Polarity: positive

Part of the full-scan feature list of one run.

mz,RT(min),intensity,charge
265.020,0.86,4.9e1,-
628.704,0.86,4.3e1,-
293.060,0.90,8.9e1,-
323.070,0.91,1.5e2,-
466.040,0.91,9.1e1,-
281.052,0.91,6.4e1,-
652.229,0.91,8.3e1,-
527.152,0.92,1.5e2,-
644.075,0.92,1.3e2,-
513.961,0.93,1.3e2,-
528.141,0.93,6.9e1,-
653.991,0.93,4.9e1,-
589.124,0.93,4.4e1,-
804.117,0.93,3.8e1,-
346.041,0.94,1.1e2,-
306.995,0.94,9.0e1,-
677.133,0.94,6.7e1,-
218.979,0.94,6.1e1,-
687.055,0.94,5.6e1,-
189.039,0.94,4.6e1,-
134.044,0.94,4.0e1,-
499.107,0.95,1.3e2,-
247.040,0.95,7.4e1,-
677.146,0.95,7.1e1,-
671.078,0.95,5.1e1,-
460.198,0.96,8.2e1,-
479.029,0.96,7.8e1,-
179.049,0.96,4.6e1,-
857.193,0.96,3.8e1,-
318.991,0.96,3.7e1,-
398.048,0.96,3.5e1,-
535.054,0.96,6.7e1,-
516.090,0.96,5.7e1,-
664.106,0.96,4.9e1,-
622.242,0.96,3.7e1,-
786.182,0.97,1.0e2,-
377.043,0.97,8.6e1,-
443.109,0.97,7.0e1,-
641.079,0.97,5.8e1,-
723.185,0.97,5.4e1,-
